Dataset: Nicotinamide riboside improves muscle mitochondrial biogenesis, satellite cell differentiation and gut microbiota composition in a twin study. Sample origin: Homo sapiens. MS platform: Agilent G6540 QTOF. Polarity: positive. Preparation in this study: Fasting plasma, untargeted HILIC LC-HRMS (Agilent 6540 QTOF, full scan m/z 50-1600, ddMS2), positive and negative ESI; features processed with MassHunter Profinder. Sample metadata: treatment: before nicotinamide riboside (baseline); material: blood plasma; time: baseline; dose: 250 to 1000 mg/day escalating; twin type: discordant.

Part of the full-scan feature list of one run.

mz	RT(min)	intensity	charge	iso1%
469.392	5.28	5.9e2	-	-
193.143	5.29	7.1e2	-	-
209.140	5.29	5.7e2	-	-
267.178	5.29	5.2e2	-	-
497.426	5.29	5.1e2	-	-
141.103	5.29	4.6e2	-	-
153.101	5.29	3.8e2	-	-
413.266	5.30	2.0e3	-	-
377.325	5.30	7.8e2	-	-
376.317	5.30	6.8e2	-	-
252.160	5.30	4.6e2	-	-
409.370	5.30	4.0e2	-	-
367.145	5.30	3.8e2	-	-
80.948	5.31	1.6e3	-	-
79.989	5.31	8.8e2	-	-
225.132	5.31	4.8e2	-	-
330.099	5.31	4.5e2	-	-
600.473	5.32	6.1e2	-	-
569.380	5.32	4.4e2	-	-
383.394	5.32	3.9e2	-	-
265.116	5.33	7.0e2	-	-
446.136	5.33	6.6e2	-	-
184.144	5.33	3.9e2	-	-
151.096	5.34	2.2e3	-	-
501.199	5.34	2.1e3	-	-
123.044	5.34	1.8e3	-	-
364.340	5.34	9.1e2	-	-
119.050	5.34	8.0e2	-	-
147.044	5.34	6.7e2	-	-
472.171	5.34	6.3e2	-	-
686.439	5.34	5.9e2	-	-
432.120	5.34	5.1e2	-	-
528.198	5.34	4.2e2	-	-
359.124	5.35	1.9e3	1	33
416.147	5.35	1.4e3	-	-
431.163	5.35	8.2e2	-	-
251.185	5.35	7.8e2	-	-
210.160	5.35	5.4e2	-	-
457.159	5.35	5.0e2	-	-
474.185	5.35	4.4e2	-	-
415.058	5.35	4.4e2	-	-
234.221	5.35	3.8e2	-	-
130.159	5.36	1.9e3	-	-
599.237	5.36	9.8e2	1	29
288.086	5.36	5.1e2	-	-
294.206	5.36	3.8e2	-	-
376.299	5.37	7.5e2	-	-
334.136	5.37	5.5e2	-	-
281.195	5.37	4.7e2	-	-
250.178	5.38	9.6e2	-	-
289.071	5.38	6.3e2	-	-
309.225	5.38	5.8e2	-	-
394.164	5.38	5.3e2	-	-
412.088	5.38	4.9e2	-	-
148.096	5.38	4.3e2	-	-
311.314	5.38	4.1e2	-	-
276.145	5.39	2.0e3	-	-
82.944	5.39	7.4e2	-	-
211.070	5.39	5.9e2	-	-
685.436	5.40	9.3e2	-	-
367.141	5.40	7.6e2	-	-
224.096	5.40	6.4e2	-	-
513.419	5.40	5.8e2	-	-
155.081	5.40	5.2e2	-	-
406.329	5.41	1.1e3	-	-
414.270	5.41	6.2e2	-	-
143.081	5.41	5.6e2	-	-
196.144	5.41	5.2e2	-	-
628.497	5.41	4.6e2	-	-
226.190	5.41	4.3e2	-	-
195.183	5.41	4.1e2	-	-
105.042	5.42	1.3e3	-	-
228.198	5.42	6.5e2	-	-
584.473	5.42	6.0e2	-	-
265.119	5.42	4.4e2	-	-
122.054	5.42	3.8e2	-	-
114.055	5.43	7.1e2	-	-
272.235	5.43	5.9e2	-	-
358.307	5.43	5.3e2	-	-
237.232	5.43	4.8e2	-	-
288.089	5.43	4.7e2	-	-
145.049	5.43	3.9e2	-	-
266.173	5.44	1.1e3	-	-
241.130	5.44	1.0e3	-	-
187.080	5.44	5.7e2	-	-
187.057	5.44	5.0e2	-	-
180.087	5.45	1.7e3	-	-
382.376	5.45	7.5e2	-	-
150.113	5.45	5.8e2	-	-
244.081	5.45	5.2e2	-	-
322.285	5.45	3.9e2	-	-
600.466	5.46	8.4e2	-	-
138.057	5.46	8.3e2	-	-
105.073	5.46	7.0e2	-	-
628.500	5.46	5.6e2	-	-
440.378	5.46	4.2e2	-	-
204.120	5.46	4.0e2	-	-
386.124	5.47	1.1e3	-	-
158.092	5.47	4.1e2	-	-
152.071	5.48	9.4e2	-	-
309.227	5.48	4.8e2	-	-
221.026	5.49	2.2e3	-	-
140.068	5.49	1.8e3	-	-
195.074	5.49	7.7e2	-	-
450.323	5.49	5.0e2	-	-
65.018	5.49	4.5e2	-	-
197.128	5.49	3.8e2	-	-
407.333	5.49	3.8e2	-	-
380.338	5.50	1.0e3	-	-
145.097	5.50	9.4e2	-	-
483.409	5.50	9.1e2	-	-
390.104	5.50	8.2e2	-	-
584.472	5.50	5.5e2	1	40
541.450	5.50	4.1e2	-	-
190.107	5.50	4.1e2	-	-
239.147	5.51	1.2e3	-	-
209.137	5.51	5.8e2	-	-
513.414	5.51	5.5e2	-	-
202.068	5.51	4.9e2	-	-
413.083	5.52	1.8e3	-	-
265.022	5.52	6.5e2	-	-
212.174	5.52	5.9e2	-	-
599.234	5.52	5.4e2	-	-
429.056	5.52	5.2e2	-	-
322.286	5.52	5.0e2	-	-
142.948	5.52	4.7e2	-	-
161.092	5.53	1.4e3	-	-
163.060	5.53	6.3e2	-	-
407.077	5.53	5.4e2	-	-
391.101	5.54	1.8e3	-	-
56.049	5.54	1.0e3	-	-
222.113	5.54	9.8e2	-	-
502.203	5.54	6.9e2	-	-
183.075	5.54	4.4e2	-	-
159.113	5.54	4.0e2	-	-
395.356	5.55	9.5e2	-	-
174.126	5.55	6.3e2	-	-
266.223	5.55	3.8e2	-	-
173.129	5.56	1.9e3	-	-
408.368	5.57	1.3e3	-	-
199.127	5.57	9.3e2	-	-
382.378	5.59	1.4e3	-	-
610.974	5.59	7.1e2	-	-
237.171	5.59	5.0e2	-	-
148.096	5.59	3.8e2	-	-
148.003	5.60	2.1e3	-	-
545.029	5.60	1.7e3	-	-
278.125	5.60	1.4e3	-	-
463.979	5.60	1.3e3	-	-
150.111	5.60	7.4e2	-	-
316.983	5.61	1.9e3	-	-
223.155	5.61	5.3e2	-	-
256.175	5.61	5.1e2	-	-
272.233	5.61	4.0e2	-	-
339.156	5.62	1.1e3	-	-
383.393	5.62	5.3e2	-	-
351.330	5.62	4.0e2	-	-
435.321	5.63	6.6e2	-	-
195.185	5.63	4.6e2	-	-
428.384	5.63	3.9e2	-	-
127.087	5.64	3.9e2	-	-
230.096	5.65	1.2e3	-	-
125.032	5.65	5.4e2	-	-
284.912	5.65	4.6e2	-	-
339.037	5.66	6.7e2	-	-
123.055	5.66	5.8e2	-	-
217.104	5.66	5.8e2	-	-
103.049	5.66	4.2e2	-	-
90.976	5.67	1.6e3	-	-
173.079	5.67	1.4e3	-	-
158.964	5.67	1.4e3	-	-
430.914	5.67	1.4e3	-	-
294.938	5.67	1.3e3	-	-
199.130	5.67	1.3e3	2	32
163.116	5.67	1.1e3	-	-
144.063	5.67	1.0e3	-	-
361.018	5.67	8.1e2	-	-
133.982	5.68	4.6e2	-	-
212.175	5.68	4.6e2	-	-
90.055	5.69	9.9e2	-	-
336.310	5.69	5.6e2	-	-
277.091	5.69	5.1e2	-	-
210.159	5.69	3.8e2	-	-
189.123	5.70	1.1e3	-	-
203.103	5.70	6.8e2	-	-
571.460	5.70	5.8e2	-	-
276.192	5.70	5.2e2	-	-
501.195	5.70	4.9e2	-	-
160.096	5.70	4.2e2	-	-
56.049	5.71	1.3e3	-	-
317.054	5.71	8.8e2	-	-
223.152	5.71	5.1e2	-	-
158.153	5.71	4.5e2	-	-
436.343	5.71	4.0e2	-	-
134.966	5.72	5.0e2	-	-
237.169	5.72	5.0e2	-	-
708.500	5.72	5.0e2	-	-
460.108	5.72	4.8e2	-	-
428.336	5.72	4.3e2	-	-
272.233	5.72	4.3e2	-	-
